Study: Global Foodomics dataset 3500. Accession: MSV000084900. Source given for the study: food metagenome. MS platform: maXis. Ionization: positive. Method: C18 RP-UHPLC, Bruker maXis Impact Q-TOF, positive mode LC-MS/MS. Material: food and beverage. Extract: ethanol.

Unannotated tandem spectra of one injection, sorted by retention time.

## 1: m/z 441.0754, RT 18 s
203.053=100.0
80.949=52.8
261.013=21.4
82.946=19.8
225.035=8.8
204.058=8.2
263.008=8.2
365.111=7.0
135.002=5.3
165.007=3.7
164.931=3.0
242.104=2.9

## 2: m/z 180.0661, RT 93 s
105.036=100.0
77.041=17.7
95.052=12.2
106.038=6.7
138.068=3.7
97.970=3.6

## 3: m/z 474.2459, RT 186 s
136.077=100.0
182.082=87.2
194.118=78.7
165.056=52.9
303.171=33.6
405.208=31.2
173.130=29.7
420.214=28.9
333.185=25.7
72.083=25.0
230.138=22.5
351.199=22.5
164.109=21.4
192.104=19.8
369.205=18.7
300.671=17.5
411.209=17.2
396.207=16.3

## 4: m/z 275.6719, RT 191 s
136.077=100.0
239.151=60.7
185.104=26.3
112.088=24.0
119.050=16.0
91.056=13.3
70.067=12.0
180.103=11.6
197.129=10.3
137.079=9.9
256.177=9.2
240.155=8.1
115.088=7.5
72.083=7.2
86.098=6.3
143.081=6.1
233.130=6.0
140.082=5.4

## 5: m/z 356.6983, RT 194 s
136.077=100.0
239.151=81.5
150.092=49.7
258.135=46.9
180.103=40.6
112.088=31.2
338.184=26.7
216.124=19.7
198.113=19.7
275.151=18.0
273.140=16.9
314.677=15.3
321.157=14.7
185.104=14.1
143.059=12.6
154.089=12.2
240.153=11.7
86.098=10.9

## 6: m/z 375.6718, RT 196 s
243.088=100.0
244.091=21.7
172.087=16.2
224.109=10.1
129.105=9.2
216.077=8.1
215.100=7.7
181.137=7.3
255.132=6.7
210.111=6.6
228.129=5.5
239.146=4.8
192.104=4.8
136.077=4.7
359.137=4.6
200.089=4.4

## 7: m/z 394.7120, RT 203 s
241.130=100.0
286.150=61.2
371.244=59.8
258.158=45.3
84.046=41.9
269.125=38.9
86.098=38.0
102.056=35.1
112.089=28.9
243.135=27.3
227.104=25.8
132.101=23.9
197.129=23.7
199.109=21.1
382.211=15.6
287.153=13.9
242.132=13.2
130.052=13.1

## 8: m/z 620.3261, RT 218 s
540.007=100.0
477.991=33.6
558.019=32.0
455.990=16.4
475.994=16.1
393.974=15.9
413.978=13.1
415.974=11.3
331.954=8.6
541.010=8.6
351.961=7.3
457.982=6.1
289.945=5.6
559.020=5.3
353.957=5.0
478.988=4.6
287.949=3.8
373.968=3.3

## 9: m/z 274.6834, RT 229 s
86.098=100.0
175.121=82.9
120.082=57.1
253.169=52.4
112.089=41.1
70.068=30.8
158.094=28.2
185.105=25.7
115.088=23.0
116.070=19.2
263.138=17.4
156.115=17.2
194.120=12.3
143.083=11.2
254.171=10.8
246.112=9.1
183.151=8.9
176.124=8.6

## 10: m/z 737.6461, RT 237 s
86.099=100.0
192.101=99.8
405.732=98.4
550.338=91.0
136.078=72.7
110.074=70.7
713.404=64.6
406.235=60.7
230.142=57.9
233.133=52.5
284.139=44.4
129.103=42.8
714.401=41.6
675.675=39.3
84.047=36.9
451.268=35.2
551.346=33.6
228.131=32.8

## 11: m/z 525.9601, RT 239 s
233.131=100.0
261.125=99.7
136.077=90.2
86.099=63.9
321.148=61.3
239.153=54.4
405.727=52.3
228.129=51.0
402.216=50.6
434.240=50.4
451.267=39.9
291.143=39.7
235.149=37.0
70.068=36.6
303.136=35.4
406.230=34.2
419.240=32.9
246.131=29.6

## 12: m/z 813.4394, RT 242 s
355.163=100.0
662.404=94.6
226.122=89.2
791.441=84.9
322.192=60.2
800.186=55.5
435.273=55.4
808.942=49.0
809.432=48.4
792.446=42.3
693.690=41.9
736.403=41.9
799.935=41.7
694.028=37.9
804.686=36.7
663.413=36.4
813.439=36.2
244.093=36.2
